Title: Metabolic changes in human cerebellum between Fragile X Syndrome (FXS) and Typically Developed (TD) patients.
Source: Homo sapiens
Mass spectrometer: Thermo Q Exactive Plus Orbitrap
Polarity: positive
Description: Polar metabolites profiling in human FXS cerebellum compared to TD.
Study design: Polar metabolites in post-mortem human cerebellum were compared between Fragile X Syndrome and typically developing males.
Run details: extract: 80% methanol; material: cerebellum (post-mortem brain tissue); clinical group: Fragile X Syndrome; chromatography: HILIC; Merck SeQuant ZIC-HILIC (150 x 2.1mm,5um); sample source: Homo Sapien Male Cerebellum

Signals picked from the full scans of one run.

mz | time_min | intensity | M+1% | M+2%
307.997 | 5.61 | 3.4e4 | - | -
150.113 | 5.61 | 2.6e4 | - | -
195.088 | 5.61 | 2.1e4 | - | -
390.162 | 5.64 | 1.6e5 | - | -
112.051 | 5.64 | 3.4e4 | - | -
198.185 | 5.64 | 2.2e4 | - | -
290.269 | 5.64 | 2.1e4 | - | -
357.188 | 5.66 | 1.3e5 | - | -
84.045 | 5.66 | 6.4e4 | - | -
124.087 | 5.66 | 5.4e4 | - | -
332.096 | 5.66 | 3.5e4 | - | -
264.085 | 5.66 | 3.0e4 | - | -
246.134 | 5.66 | 2.4e4 | - | -
190.050 | 5.66 | 2.3e4 | - | -
156.158 | 5.66 | 2.2e4 | - | -
118.082 | 5.69 | 5.2e4 | - | -
137.040 | 5.69 | 5.2e4 | - | -
559.150 | 5.69 | 4.2e4 | - | -
502.158 | 5.69 | 3.8e4 | - | -
286.212 | 5.69 | 2.0e4 | - | -
137.107 | 5.69 | 2.0e4 | - | -
75.056 | 5.69 | 2.0e4 | - | -
152.107 | 5.69 | 2.0e4 | - | -
127.073 | 5.71 | 8.4e4 | - | -
239.106 | 5.71 | 8.2e4 | - | -
443.152 | 5.71 | 4.0e4 | - | -
242.175 | 5.71 | 3.0e4 | - | -
279.134 | 5.71 | 2.9e4 | - | -
270.085 | 5.71 | 2.7e4 | - | -
255.195 | 5.71 | 2.5e4 | - | -
188.092 | 5.71 | 2.5e4 | - | -
334.002 | 5.71 | 2.3e4 | - | -
418.379 | 5.71 | 2.3e4 | - | -
141.066 | 5.71 | 2.3e4 | - | -
252.049 | 5.74 | 4.7e4 | - | -
174.113 | 5.74 | 3.0e4 | - | -
114.055 | 5.74 | 2.6e4 | - | -
171.157 | 5.74 | 2.5e4 | - | -
84.064 | 5.74 | 2.2e4 | - | -
551.632 | 5.74 | 2.0e4 | - | -
151.087 | 5.74 | 1.7e4 | - | -
386.159 | 5.76 | 6.2e4 | - | -
164.092 | 5.76 | 3.7e4 | - | -
97.040 | 5.76 | 2.3e4 | - | -
82.066 | 5.76 | 2.3e4 | - | -
153.102 | 5.76 | 2.2e4 | - | -
249.000 | 5.78 | 3.8e4 | - | -
134.081 | 5.78 | 3.3e4 | - | -
170.129 | 5.78 | 2.6e4 | - | -
188.107 | 5.78 | 2.0e4 | - | -
319.140 | 5.78 | 2.0e4 | - | -
168.123 | 5.78 | 1.9e4 | - | -
102.055 | 5.81 | 7.5e4 | - | -
118.082 | 5.81 | 6.0e4 | - | -
150.052 | 5.81 | 4.5e4 | - | -
151.058 | 5.81 | 4.1e4 | - | -
146.060 | 5.81 | 3.9e4 | - | -
193.968 | 5.81 | 3.4e4 | - | -
150.065 | 5.81 | 3.3e4 | - | -
203.015 | 5.81 | 3.0e4 | - | -
168.150 | 5.81 | 3.0e4 | - | -
132.081 | 5.81 | 2.9e4 | - | -
249.061 | 5.81 | 2.7e4 | - | -
219.080 | 5.81 | 2.2e4 | - | -
154.123 | 5.81 | 1.9e4 | - | -
155.054 | 5.83 | 8.3e4 | - | -
126.066 | 5.83 | 6.9e4 | - | -
247.005 | 5.83 | 5.3e4 | - | -
194.022 | 5.83 | 3.4e4 | - | -
248.124 | 5.83 | 2.8e4 | - | -
297.242 | 5.83 | 2.6e4 | - | -
164.107 | 5.83 | 1.9e4 | - | -
148.043 | 5.86 | 9.0e4 | - | -
133.072 | 5.86 | 9.0e4 | - | -
258.108 | 5.86 | 6.2e4 | - | -
136.112 | 5.86 | 2.7e4 | - | -
144.081 | 5.86 | 2.3e4 | - | -
232.129 | 5.86 | 2.1e4 | - | -
230.175 | 5.86 | 1.6e4 | - | -
134.081 | 5.88 | 3.8e4 | - | -
159.092 | 5.88 | 3.4e4 | - | -
334.172 | 5.88 | 2.6e4 | - | -
156.158 | 5.88 | 2.5e4 | - | -
117.066 | 5.88 | 2.5e4 | - | -
796.540 | 5.88 | 2.3e4 | - | -
211.169 | 5.88 | 2.3e4 | - | -
107.050 | 5.88 | 2.1e4 | - | -
186.008 | 5.88 | 2.0e4 | - | -
214.180 | 5.91 | 2.8e4 | - | -
89.060 | 5.91 | 2.6e4 | - | -
533.442 | 5.91 | 2.6e4 | - | -
150.091 | 5.91 | 2.3e4 | - | -
638.607 | 5.91 | 2.0e4 | - | -
140.107 | 5.91 | 2.0e4 | - | -
251.070 | 5.93 | 1.1e5 | - | -
753.518 | 5.93 | 2.6e4 | - | -
73.077 | 5.93 | 2.5e4 | - | -
100.040 | 5.93 | 2.3e4 | - | -
168.069 | 5.96 | 8.1e4 | - | -
124.087 | 5.96 | 4.2e4 | - | -
304.175 | 5.96 | 3.3e4 | - | -
234.185 | 5.96 | 2.9e4 | - | -
172.060 | 5.96 | 2.7e4 | - | -
132.089 | 5.96 | 2.2e4 | - | -
212.165 | 5.96 | 2.1e4 | - | -
225.123 | 5.96 | 2.1e4 | - | -
168.102 | 5.96 | 1.8e4 | - | -
122.078 | 5.98 | 3.1e4 | - | -
107.967 | 5.98 | 2.7e4 | - | -
278.248 | 5.98 | 2.2e4 | - | -
186.160 | 5.98 | 1.8e4 | - | -
147.065 | 5.98 | 1.7e4 | - | -
119.086 | 6.00 | 1.2e5 | - | -
176.038 | 6.00 | 9.0e4 | - | -
287.081 | 6.00 | 2.6e4 | - | -
290.269 | 6.00 | 1.9e4 | - | -
201.087 | 6.03 | 1.3e5 | - | -
106.053 | 6.03 | 2.6e4 | - | -
98.060 | 6.03 | 1.9e4 | - | -
100.051 | 6.05 | 6.9e4 | - | -
105.074 | 6.05 | 4.8e4 | - | -
171.110 | 6.05 | 2.6e4 | - | -
340.393 | 6.05 | 1.9e4 | - | -
75.056 | 6.05 | 1.7e4 | - | -
119.957 | 6.05 | 1.6e4 | - | -
170.970 | 6.08 | 3.0e4 | - | -
758.220 | 6.08 | 2.9e4 | - | -
84.064 | 6.08 | 2.2e4 | - | -
121.040 | 6.08 | 2.1e4 | - | -
119.016 | 6.10 | 3.6e4 | - | -
260.053 | 6.10 | 2.1e4 | - | -
166.097 | 6.10 | 1.7e4 | - | -
186.076 | 6.13 | 8.5e4 | - | -
267.155 | 6.13 | 7.4e4 | - | -
246.108 | 6.13 | 5.9e4 | - | -
134.064 | 6.13 | 3.7e4 | - | -
154.913 | 6.13 | 3.6e4 | - | -
194.102 | 6.13 | 2.9e4 | - | -
385.255 | 6.13 | 2.7e4 | - | -
200.863 | 6.13 | 2.3e4 | - | -
133.101 | 6.13 | 2.2e4 | - | -
137.107 | 6.13 | 2.2e4 | - | -
114.980 | 6.13 | 1.9e4 | - | -
155.047 | 6.13 | 1.8e4 | - | -
222.097 | 6.15 | 1.1e5 | - | -
244.079 | 6.15 | 5.2e4 | - | -
112.051 | 6.15 | 3.7e4 | - | -
120.102 | 6.17 | 6.5e4 | - | -
124.041 | 6.17 | 2.3e4 | - | -
334.002 | 6.17 | 2.1e4 | - | -
307.165 | 6.20 | 3.1e4 | - | -
137.946 | 6.20 | 3.0e4 | - | -
278.898 | 6.20 | 2.6e4 | - | -
126.055 | 6.20 | 2.3e4 | - | -
300.195 | 6.20 | 2.2e4 | - | -
168.066 | 6.20 | 1.7e4 | - | -
224.113 | 6.22 | 3.5e4 | - | -
141.091 | 6.22 | 2.5e4 | - | -
418.380 | 6.22 | 2.1e4 | - | -
141.102 | 6.22 | 2.0e4 | - | -
373.995 | 6.25 | 2.3e4 | - | -
205.118 | 6.25 | 2.3e4 | - | -
140.996 | 6.25 | 1.7e4 | - | -
157.061 | 6.27 | 1.0e5 | - | -
294.181 | 6.27 | 4.0e4 | - | -
122.077 | 6.27 | 3.0e4 | - | -
265.104 | 6.27 | 3.0e4 | - | -
167.107 | 6.27 | 2.8e4 | - | -
308.007 | 6.27 | 2.4e4 | - | -
180.138 | 6.27 | 2.4e4 | - | -
312.362 | 6.27 | 2.2e4 | - | -
124.087 | 6.30 | 3.9e4 | - | -
204.134 | 6.30 | 3.4e4 | - | -
184.889 | 6.30 | 3.1e4 | - | -
219.027 | 6.30 | 2.2e4 | - | -
195.088 | 6.30 | 2.1e4 | - | -
107.050 | 6.30 | 2.0e4 | - | -
319.054 | 6.30 | 1.9e4 | - | -
152.057 | 6.32 | 1.4e5 | - | -
166.975 | 6.32 | 2.6e4 | - | -
112.100 | 6.32 | 2.3e4 | - | -
97.040 | 6.32 | 2.0e4 | - | -
227.086 | 6.32 | 2.0e4 | - | -
139.075 | 6.32 | 1.7e4 | - | -
194.048 | 6.35 | 1.4e5 | - | -
370.233 | 6.35 | 2.5e4 | - | -
610.184 | 6.35 | 2.4e4 | - | -
176.038 | 6.35 | 2.3e4 | - | -
515.413 | 6.35 | 2.2e4 | - | -
246.134 | 6.35 | 2.2e4 | - | -
246.145 | 6.35 | 2.1e4 | - | -
278.248 | 6.35 | 1.9e4 | - | -
261.144 | 6.37 | 5.0e4 | - | -
212.109 | 6.37 | 3.5e4 | - | -
127.073 | 6.37 | 2.6e4 | - | -
230.911 | 6.37 | 2.3e4 | - | -
256.263 | 6.37 | 2.2e4 | - | -
155.107 | 6.37 | 2.1e4 | - | -
182.190 | 6.37 | 2.0e4 | - | -
155.047 | 6.37 | 2.0e4 | - | -
